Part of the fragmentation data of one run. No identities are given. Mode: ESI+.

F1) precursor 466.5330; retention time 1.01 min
158.9643:6 222.2287:3 226.9531:11 242.2899:7 255.1162:3 270.3174:4 284.8155:3 288.9303:2 289.9469:3 294.9292:3 298.9175:3 312.0229:3 329.1214:3 355.6674:3 356.8093:3 362.9244:4 364.8082:3 403.1223:3 421.1485:3 430.9122:2 436.1335:3 442.1765:3 460.1538:4 464.1884:3 464.2527:3 464.3384:3 466.5348:100

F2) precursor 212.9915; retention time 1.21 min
67.0240:12 97.9921:16 99.9889:9 101.0024:20 107.0004:9 107.9958:8 116.0044:24 125.9913:9 127.9781:11 134.9795:8 135.0505:16 137.0001:84 138.0008:9 141.0381:9 142.9664:8 146.0073:100 147.0056:20 148.0045:8 155.0128:10 171.0498:10 171.9825:8 176.0087:28 180.9840:10 182.0190:9 190.0615:9 194.9793:12 198.0593:8 212.9948:16

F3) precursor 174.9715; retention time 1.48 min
95.0854:6 97.9939:73 98.9942:8 99.0697:5 106.9990:100 107.9963:18 115.9807:6 116.0047:72 117.0062:14 125.0102:10 128.9578:5 130.0963:6 133.0387:7 133.8894:8 134.9784:8 136.9993:49 138.0014:6 141.9687:6 143.9769:6 144.9529:6 146.0059:74 146.1558:7 147.0048:17 149.9624:6 152.0387:7 156.9587:15 163.0784:6 173.0765:8

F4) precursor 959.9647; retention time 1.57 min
169.0590:7 267.1394:8 315.3250:7 402.3706:8 443.3440:9 563.3384:10 658.2061:8 761.3309:8 804.6914:9 814.0049:7 816.6075:11 831.8798:8 839.0242:9 887.7244:7 917.7523:8 952.1384:10 958.0181:9 959.9658:100

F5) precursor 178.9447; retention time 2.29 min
100.0686:8 101.0025:100 102.0062:8 102.9983:8 117.0032:8 124.0309:10 132.0056:11 132.0300:10 139.9599:8 142.0113:7 142.0279:10 151.0221:11 158.9698:8 162.9715:5 177.1122:8

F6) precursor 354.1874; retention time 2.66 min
86.9685:2 159.9324:2 171.0679:2 172.1028:2 183.0976:7 184.1028:3 186.0906:2 190.0836:2 196.0927:2 196.1345:3 197.0358:2 208.1348:2 214.9271:3 231.0726:2 235.1228:2 238.0400:2 239.0790:3 245.0666:2 248.1268:2 275.0131:2 275.0989:3 277.9284:2 282.1338:10 291.1304:2 306.0228:2 351.7930:3 352.1774:4 354.1886:100

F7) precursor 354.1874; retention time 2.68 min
117.9351:1 133.0733:1 147.0596:1 165.0619:1 165.9144:1 176.0625:1 183.0976:2 185.1161:1 194.0276:1 194.1108:1 195.0951:1 206.0423:1 227.1296:1 230.0603:1 240.0431:2 251.0666:1 252.1273:1 255.0810:1 277.0400:1 282.1270:4 312.0226:1 314.0437:1 322.1649:2 335.1709:1 336.0677:1 351.9126:1 352.1734:11 354.1902:100

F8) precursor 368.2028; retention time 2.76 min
124.1196:7 141.0203:8 158.0310:8 185.1149:10 189.0671:7 191.0535:7 207.0993:7 208.0784:11 219.1037:6 220.0739:7 222.0535:6 233.0523:7 236.0484:7 267.1331:7 282.1335:9 284.0996:7 289.1089:7 291.0727:7 296.1454:15 306.1142:7 313.1415:7 318.1197:7 327.0915:8 336.1115:8 351.2222:7 356.1889:13 366.1757:11 368.2033:100

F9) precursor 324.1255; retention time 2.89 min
128.0616:8 135.0618:8 151.0440:8 152.0520:25 181.0510:9 181.0697:8 184.0437:12 191.1275:8 192.0117:9 194.0598:20 224.0803:9 246.0941:10 248.0756:13 248.1328:14 249.0804:10 270.0956:12 278.1205:9 287.1808:8 288.1023:35 289.1076:8 306.0800:12 306.1141:100 307.1142:20 308.1148:11 322.0772:9 322.1160:10 322.1569:11 324.1258:33

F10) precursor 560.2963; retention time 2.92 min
194.0912:10 195.0990:10 202.1205:10 207.1320:12 237.1411:11 251.1243:9 276.0644:18 292.0960:9 305.1407:19 307.1833:20 311.0565:9 321.1626:11 345.1172:11 354.1559:10 368.0457:8 368.2196:9 369.2230:10 410.2314:35 412.2465:24 413.2473:9 446.2572:13 460.2108:12 462.2326:25 464.2369:10 508.1942:10 558.2199:10 558.2862:50 560.2999:100

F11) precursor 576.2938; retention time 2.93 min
145.0632:5 190.1174:5 221.1131:5 237.1404:6 245.0828:5 260.1268:7 274.1371:5 294.1399:6 300.1558:8 310.1411:5 314.1833:5 321.1616:10 330.1609:5 344.1899:7 358.2028:5 386.2404:6 426.2264:6 428.2410:17 429.2387:6 430.2606:8 460.2191:5 476.2099:9 478.2225:13 479.2301:6 494.1911:5 501.2064:5 574.2784:34 576.2949:100

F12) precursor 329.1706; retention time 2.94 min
115.0439:6 129.0634:6 135.0758:6 150.0931:6 177.0461:6 178.9685:6 179.0670:6 185.1362:7 195.0713:7 210.0610:6 211.0891:7 230.0749:9 232.0963:6 238.0154:6 244.0912:8 249.1152:6 250.1095:9 251.0886:6 252.1000:7 261.8799:6 271.1339:6 273.1042:6 278.0843:6 287.1321:16 288.1287:12 294.1911:6 310.1087:9 329.1723:100

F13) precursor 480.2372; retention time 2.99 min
152.0493:13 153.0528:10 205.1220:14 208.0779:13 219.0977:14 224.1368:16 224.9244:12 232.0820:14 259.1496:13 276.0702:14 287.1628:13 319.1465:13 350.1376:12 384.2520:14 386.2156:11 387.2082:10 432.2209:13 434.2019:16 447.1852:10 450.2006:13 450.2264:13 463.2234:12 464.1918:16 466.2219:15 469.1964:10 477.2124:22 478.2247:62 480.2391:100

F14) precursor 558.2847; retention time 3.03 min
174.0894:2 202.1200:3 205.1222:1 260.1245:1 283.1518:1 289.1394:2 292.0967:2 312.1490:2 324.1382:1 328.1922:1 366.2102:1 382.2344:2 388.1511:1 410.2280:15 411.2287:4 412.2440:5 413.2472:4 414.2632:2 460.2112:9 461.2167:3 462.2252:7 463.2278:1 464.2381:2 480.2389:1 555.2789:3 556.2054:2 556.2745:3 558.2853:100

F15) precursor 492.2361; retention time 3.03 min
146.1078:4 174.0992:3 183.1162:4 202.1179:11 203.1070:5 218.1192:3 251.1220:3 254.1028:4 263.1648:4 292.0955:4 296.1707:5 301.1941:3 329.1750:4 330.2025:3 340.2301:5 341.2253:7 342.6851:3 372.2049:4 430.1974:6 460.1994:4 472.8979:4 488.2967:3 489.2140:3 489.2434:5 489.2984:13 489.7308:4 490.2220:70 492.2384:100

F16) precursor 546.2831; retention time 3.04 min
94.0636:9 104.0899:6 125.0592:6 139.0365:6 152.0784:6 161.1073:6 187.0774:6 219.0653:6 230.1144:8 239.1435:8 251.1556:6 252.1461:6 289.1846:8 329.2003:7 360.1665:6 382.2466:6 398.2275:30 399.2318:9 400.2450:8 446.1874:7 448.2112:35 449.2143:12 464.2021:6 490.2292:11 512.2600:8 520.3281:8 544.2817:8 546.2849:100

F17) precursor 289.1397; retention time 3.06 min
153.0736:6 155.0622:7 157.1234:7 160.1337:6 167.0853:7 188.0681:7 189.0314:6 191.0553:6 193.0806:6 198.1463:5 208.0799:7 213.0888:6 215.1039:6 216.0711:6 220.0384:6 229.1194:8 240.0985:7 245.0890:6 248.7258:6 249.0587:9 249.9986:6 253.1096:5 257.1575:6 264.1197:5 280.0790:6 281.1282:8 287.1616:6 289.1398:100

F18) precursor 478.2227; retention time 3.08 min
137.0934:9 139.0413:7 165.1003:9 202.1201:9 203.1198:10 220.1102:7 236.0730:7 244.0777:9 256.1291:9 287.1594:14 289.1374:8 289.1686:8 290.1908:7 305.0907:6 320.2069:6 336.1897:6 343.1203:6 351.1740:6 368.2185:9 396.1338:6 400.2517:6 450.1952:7 450.2225:6 475.2421:7 476.2191:20 476.2349:17 476.2662:13 478.2228:100

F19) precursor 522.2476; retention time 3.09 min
129.0777:8 151.1128:8 159.0905:8 191.0866:8 203.1403:8 218.1122:17 225.1575:9 245.1413:7 251.1614:9 255.0112:8 322.2115:11 326.1767:10 340.2248:9 344.0647:8 360.2192:8 366.8102:9 371.1552:8 374.2653:8 376.2491:11 400.2025:8 406.1766:10 442.1884:13 470.1913:9 474.2207:10 506.2921:9 520.1797:8 520.2347:28 522.2495:100

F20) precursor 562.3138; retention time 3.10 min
177.9080:6 202.1203:6 240.1040:6 241.1546:5 301.1751:7 303.1879:6 313.1735:6 314.1686:6 335.1414:5 370.2367:11 384.2441:8 400.2428:8 412.2460:15 413.2407:6 414.0923:6 414.2575:26 415.2635:11 426.7130:6 442.2643:6 462.2202:15 464.2462:34 465.2451:12 467.2332:5 494.2782:8 559.3007:9 559.9106:5 560.3007:82 562.3163:100

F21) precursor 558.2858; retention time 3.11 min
145.1066:11 155.0426:12 202.1154:21 208.1354:15 219.1382:12 238.0955:11 326.1371:12 326.1589:14 342.1442:12 345.1694:18 345.2027:13 370.2356:19 382.2303:12 392.2166:12 410.2303:17 411.2311:13 412.1992:13 412.2491:17 414.2608:14 460.2106:26 461.2152:20 462.2318:22 464.2432:29 532.7929:11 555.2767:16 556.1817:17 556.2130:11 558.2913:100

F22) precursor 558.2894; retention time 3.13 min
83.0457:14 149.0938:18 188.1078:15 201.1086:16 202.1208:25 218.1219:21 222.0386:14 279.0742:13 282.1230:28 293.1949:15 301.1701:19 331.1894:17 333.0681:13 349.1254:13 354.2097:13 387.1419:13 394.1932:15 400.6601:13 410.2272:27 412.2436:65 413.2524:21 414.2591:19 458.1873:16 460.2078:33 462.2267:16 464.2406:28 556.2787:16 558.2853:100

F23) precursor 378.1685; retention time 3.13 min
119.0886:9 137.1026:10 153.0576:8 158.0703:8 171.0809:9 171.1147:8 184.0424:14 188.1296:10 195.0685:9 199.0214:9 225.0946:9 230.0814:9 253.0888:11 263.1834:9 296.0887:100 298.1915:9 304.1804:9 315.1313:9 325.2153:9 326.9907:8 329.1571:8 329.2293:9 348.1311:13 358.1522:9 360.1637:12 375.6635:8 376.1883:12 378.1719:26

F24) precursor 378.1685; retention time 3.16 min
133.0936:9 140.0521:10 182.0648:9 187.0230:9 188.1084:16 191.1387:10 204.0844:13 207.1429:9 218.0768:9 225.0856:9 238.0690:9 258.1222:11 267.1093:9 281.1125:10 296.0899:100 297.0975:35 298.0403:9 298.0920:12 329.2437:9 348.1280:11 350.1562:11 353.9538:9 361.1575:14 362.1415:10 362.1837:9 376.1438:12 376.1998:12 378.1701:33

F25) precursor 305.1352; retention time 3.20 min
44.9604:5 109.0678:5 113.0589:6 123.0864:5 128.0651:6 133.0940:5 139.0205:5 151.0589:5 151.1127:5 152.0806:6 157.0387:6 160.0507:5 179.1150:5 188.0669:5 191.1526:6 201.0876:5 218.1680:5 229.1690:5 231.1272:6 239.1283:5 240.0925:5 241.0927:5 245.1145:5 249.1185:5 257.1002:5 303.1579:8 303.1877:7 305.1353:100

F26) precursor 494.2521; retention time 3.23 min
137.0607:8 138.0199:8 145.1016:12 183.0867:8 192.0797:8 207.1378:8 208.0783:9 301.1747:8 302.1798:11 303.1960:9 322.1272:8 325.1296:10 330.2020:8 331.2365:8 370.1182:9 372.2270:10 384.2493:10 400.2440:8 411.2054:12 413.1016:8 414.2560:9 415.2160:12 434.2564:8 444.1954:10 461.8539:8 492.1867:11 492.2368:50 494.2531:100

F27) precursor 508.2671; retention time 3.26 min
93.0650:6 202.1201:17 233.1234:7 235.1313:6 238.0953:8 251.0918:7 252.1335:6 303.1920:7 337.1667:6 337.3933:6 357.1887:8 376.1922:6 379.1877:8 396.2456:6 398.2279:7 399.2657:7 412.2854:6 430.9904:6 433.2285:8 450.2237:7 454.6626:6 479.2682:8 491.1965:8 505.2419:8 505.2719:12 506.2445:11 506.2527:21 508.2685:100

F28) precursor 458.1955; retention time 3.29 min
105.0723:14 147.0860:10 152.9431:9 159.1254:9 166.0688:9 178.0723:9 185.0928:10 206.0251:21 221.1172:9 221.1557:9 233.0814:9 239.1321:9 252.0292:10 263.0438:11 290.1769:11 303.1295:10 388.2257:14 390.1731:12 399.2084:17 403.9731:9 406.1996:14 408.1735:13 421.2009:17 440.1883:12 455.2429:10 456.1831:15 456.2314:12 458.1968:100

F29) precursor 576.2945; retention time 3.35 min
189.1080:21 202.1210:25 244.1334:14 285.7293:12 312.6661:11 317.1764:14 331.1860:29 332.1956:17 333.1944:17 335.1998:12 336.0822:12 369.1997:12 405.2047:12 412.2269:12 418.1880:11 429.2832:11 430.2561:18 434.1899:17 465.2473:14 478.2507:11 492.1992:18 494.2124:99 495.2206:16 496.2245:30 497.2282:20 557.2430:12 574.3176:32 576.2991:100

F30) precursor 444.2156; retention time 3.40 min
106.0749:5 133.1031:7 156.0699:5 178.0670:5 185.0630:5 191.0699:6 195.0934:9 208.0825:6 210.0926:5 258.1381:6 261.1493:6 264.2264:5 279.1107:6 310.1901:6 322.9331:6 346.1346:6 407.2638:5 408.2122:5 414.2375:7 415.1493:6 428.1977:6 429.1578:10 436.2574:6 441.2138:6 441.2445:10 442.1588:7 442.2060:12 444.2159:100

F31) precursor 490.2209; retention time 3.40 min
95.0874:8 123.1128:7 134.0669:9 152.1111:7 179.1788:8 190.0973:8 218.1002:8 223.1698:13 258.1062:10 269.1012:8 299.1578:13 328.2045:10 330.2013:8 332.1788:8 341.7058:7 350.2315:11 352.1457:8 368.1832:7 371.2061:8 387.1809:11 390.1712:10 398.2337:11 424.2032:8 434.1525:7 487.1918:7 488.2060:63 488.2583:14 490.2237:100

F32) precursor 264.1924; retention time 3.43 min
119.9557:8 128.0525:13 142.0801:11 143.0805:8 148.0875:9 159.0777:13 168.0436:9 171.1198:8 178.0537:10 189.0889:8 193.0839:8 194.1106:8 202.0650:8 206.0294:9 209.0439:8 209.1101:10 214.9638:8 220.0148:12 222.0889:8 224.1013:12 226.0570:11 231.1451:10 236.0727:8 236.1920:8 238.0061:9 248.1768:12 250.1245:8 264.1919:100

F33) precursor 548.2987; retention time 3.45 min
121.0677:10 127.0388:9 148.0652:9 149.0257:9 161.0946:9 165.0975:9 166.0373:9 223.0925:15 250.0835:9 261.1300:10 264.2005:19 292.1396:10 303.1902:21 304.1948:22 314.1942:15 326.8358:11 377.2156:9 384.2457:16 386.2245:9 392.1096:10 412.7320:11 427.6954:12 464.2107:13 466.2205:100 467.2260:43 528.2723:11 546.2829:16 548.2977:81

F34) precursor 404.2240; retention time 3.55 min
168.0451:20 178.0705:24 194.0574:24 208.0773:43 220.0781:25 236.0736:38 237.0745:24 302.1139:19 336.1787:18 338.1943:18 340.1748:18 352.1717:19 354.1849:40 355.1864:19 356.1692:18 358.1846:24 368.2091:18 370.1805:42 371.1877:20 372.1977:39 386.2134:50 387.2024:22 387.2122:21 388.1988:35 388.2317:100 389.2287:29 390.2097:44 404.2243:96

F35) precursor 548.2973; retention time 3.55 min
105.0750:10 139.1092:13 173.1042:10 200.1279:14 201.1109:10 221.1143:10 244.1272:10 247.0558:9 264.1547:11 287.1545:11 301.1761:14 303.1914:20 304.1941:12 388.2259:10 392.3161:10 445.2288:10 447.2036:14 452.2087:10 458.2256:11 464.2077:73 465.2120:19 466.2199:100 467.2219:29 468.2245:15 544.2641:10 545.2692:15 546.2839:52 548.2991:67

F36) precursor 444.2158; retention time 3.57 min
153.0565:5 166.0246:5 183.0705:5 208.0726:5 249.0713:4 270.1013:6 288.0607:5 301.1544:4 338.1578:5 344.0792:4 345.1728:4 364.1228:4 386.6669:4 391.1862:4 392.1416:8 393.1494:8 393.1982:4 394.1482:8 395.1398:4 409.1639:4 424.1706:15 425.1751:5 425.2027:6 426.1719:10 427.1706:6 430.1604:4 442.2025:52 444.2184:100

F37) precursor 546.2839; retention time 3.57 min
102.0551:8 113.0568:9 122.0596:8 122.0772:10 192.1057:12 200.9690:9 202.1210:12 300.1830:14 301.1767:12 303.1916:9 315.2036:8 340.1222:8 356.1251:10 357.1602:8 371.1642:8 372.0542:8 383.1684:9 392.2281:10 397.9917:8 400.2455:14 403.9134:9 437.1935:8 464.2042:100 465.2097:29 466.2214:54 467.2296:18 529.3024:8 546.2864:75

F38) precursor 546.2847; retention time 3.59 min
200.1302:3 202.1185:5 256.1316:4 287.1626:3 288.1678:3 289.1781:3 301.1779:7 302.1819:5 303.1964:9 304.1985:5 314.1944:5 384.2406:3 400.2444:4 419.6873:4 430.2060:4 462.1924:5 464.2079:100 465.2125:24 466.2220:42 467.2255:12 468.5546:3 516.2435:3 526.9929:3 529.3158:5 543.2486:5 543.2791:4 544.2715:5 546.2845:60

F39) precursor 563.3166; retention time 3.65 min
122.0567:11 123.0620:10 179.0856:9 202.1184:14 283.1684:9 286.1301:10 296.0911:11 303.2127:8 304.2047:9 315.1931:21 349.2407:10 386.2481:9 388.1513:9 414.2703:13 418.2980:9 446.2055:11 460.2201:9 464.2134:13 478.2224:100 479.2228:38 480.2380:36 481.2421:26 546.1231:12 560.2997:59 561.2471:11 561.3009:43 561.3990:11 563.3174:29

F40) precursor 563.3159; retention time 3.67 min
188.1069:7 202.1210:9 236.1340:6 258.1483:12 283.1666:8 296.0881:7 297.1838:10 298.1829:9 301.1717:7 303.1954:6 315.1873:16 316.1972:7 317.2092:16 322.1720:6 328.0857:6 414.2755:9 416.2828:7 417.2812:9 462.2328:9 477.2114:6 478.2215:100 479.2295:38 480.2385:48 481.2452:19 482.2344:6 560.3004:54 561.3029:22 563.3107:15

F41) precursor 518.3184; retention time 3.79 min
121.0611:7 165.0528:8 208.1291:8 232.0749:10 268.0672:9 281.1665:7 306.1647:9 351.2069:8 371.2229:8 408.2603:9 418.2067:8 422.2396:17 433.9510:8 437.1542:8 437.1995:8 463.2532:9 468.2756:12 470.2279:10 482.2996:8 484.2665:8 485.2799:9 486.1983:12 509.9947:7 515.9128:7 516.1984:11 516.2451:8 516.3183:13 518.3190:100

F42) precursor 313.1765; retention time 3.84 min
78.9815:5 133.0617:5 149.0620:7 163.0766:5 170.0825:5 179.0656:5 205.1545:5 208.0580:5 211.0599:7 213.2426:5 220.0778:5 236.1565:6 239.0896:5 241.0824:8 249.1558:5 251.1066:5 263.1676:7 271.1583:6 279.1236:6 281.1456:5 287.1167:5 296.1443:6 303.8122:5 305.6743:5 311.1530:6 311.1801:7 311.2174:18 313.1775:100

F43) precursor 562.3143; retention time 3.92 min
122.0558:11 174.0872:11 202.1209:14 238.0673:7 271.1649:7 291.1538:10 295.1285:7 302.1736:10 313.1782:16 315.1914:21 317.2046:14 352.2108:10 382.2339:9 398.2657:9 410.2330:7 412.2400:12 441.5312:7 456.6970:8 476.2079:58 477.2084:17 478.2197:90 479.2287:34 480.2339:63 481.2443:35 486.2156:7 559.2866:26 560.2977:74 562.3151:100

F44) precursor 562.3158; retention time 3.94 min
188.1027:7 202.1206:6 219.0990:4 265.1458:3 285.1809:4 293.1679:9 297.1801:3 301.1748:4 313.1789:5 314.1728:4 315.1954:5 352.2220:4 394.2423:3 412.2468:4 413.2408:3 462.2308:3 476.2059:51 477.2110:16 478.2204:86 479.2232:24 480.2378:58 481.2392:13 483.2437:3 506.2486:3 532.3278:3 559.2867:8 560.2988:67 562.3160:100

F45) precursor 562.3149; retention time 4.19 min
121.1028:10 122.0595:26 187.1481:11 189.1053:9 223.1401:9 284.1873:11 285.1772:13 301.1772:16 304.8957:9 314.1955:10 316.1101:10 317.2021:22 335.1670:9 338.1247:10 378.1251:9 384.2571:14 422.2472:9 443.6836:10 467.1680:9 476.2117:13 478.2238:46 480.2400:30 481.2440:25 482.2429:13 512.7405:10 559.2805:12 560.2993:31 562.3137:100

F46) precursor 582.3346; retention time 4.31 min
121.1012:40 154.0526:11 169.9346:11 217.0520:11 220.0943:11 220.1691:42 225.1114:36 266.1383:12 324.1790:25 352.1729:44 413.1847:13 433.3041:19 449.1623:14 452.2267:27 453.2291:16 498.2231:11 500.1860:19 537.3148:100 538.3223:32 539.3131:20 550.3066:11 555.2711:13 565.3063:14 566.3110:11 579.3104:14 579.3450:12 580.1740:11 580.3199:16

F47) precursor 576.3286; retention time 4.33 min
158.1103:6 179.1122:6 204.0786:7 281.1859:8 284.1383:6 288.1525:16 294.1841:6 315.1546:6 329.1710:7 331.2177:15 444.2213:8 446.3621:7 460.2066:9 476.2464:12 479.1199:7 490.1940:7 492.2324:15 493.1992:7 494.2523:94 495.2627:48 497.1821:9 499.0522:7 500.3037:10 528.2861:7 536.0172:6 573.2836:8 574.3123:84 576.3304:100

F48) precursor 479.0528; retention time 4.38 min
143.0235:8 144.0334:9 150.0904:39 175.1500:10 179.0010:10 181.0028:8 186.0717:6 186.1314:7 204.0475:13 207.0005:10 235.0905:100 236.0905:32 237.0857:15 242.9748:37 244.9702:34 246.9667:12 257.0779:6 293.1101:7 332.1645:6 333.1591:6 350.1564:7 360.1324:9 420.1237:7 448.2217:8 477.0594:15 477.2812:7 477.3177:8 479.0564:7

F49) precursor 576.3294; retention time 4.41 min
122.0555:5 202.1176:5 228.0994:4 281.1863:10 288.1564:8 299.1969:7 321.1118:5 430.1851:5 430.2801:5 444.2177:5 445.2139:8 462.2359:7 463.2259:5 476.2453:4 489.0244:4 492.1866:6 492.2124:5 493.2381:4 494.2531:51 495.2554:13 500.3064:25 501.3050:15 515.3664:4 536.5197:4 573.2769:4 574.3087:100 574.3896:5 576.3320:92

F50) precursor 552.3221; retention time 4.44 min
112.0749:5 121.0997:9 166.1202:10 168.1417:8 180.0484:5 192.0891:6 194.1148:13 194.1579:9 220.1711:18 221.1203:5 224.1253:6 248.1671:6 265.1871:5 266.1812:5 293.1827:7 309.0926:5 314.1742:5 342.3095:6 365.2426:6 478.3349:5 506.3222:100 507.3217:20 508.3244:7 518.2438:5 534.3127:5 549.2967:5 550.3121:7 550.3296:6

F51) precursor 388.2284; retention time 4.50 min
111.0434:15 150.0577:15 158.0028:15 159.0753:14 161.0442:14 163.0459:22 165.0951:16 166.0646:15 178.0662:26 185.0903:15 247.1404:14 249.2379:15 256.1230:14 340.1774:34 341.1691:20 354.1075:18 354.1931:28 356.2082:23 357.2302:15 358.1834:68 359.1822:30 370.1824:15 371.1834:21 372.2041:31 373.2009:19 374.2134:26 386.2348:19 388.2274:100

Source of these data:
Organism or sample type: Cyanobacteria
MS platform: maXis
Preparation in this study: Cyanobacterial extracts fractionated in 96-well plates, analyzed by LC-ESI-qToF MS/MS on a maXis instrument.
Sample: method: LC-ESI-qToF MS/MS, maXis
Dataset: Cyanobacteria
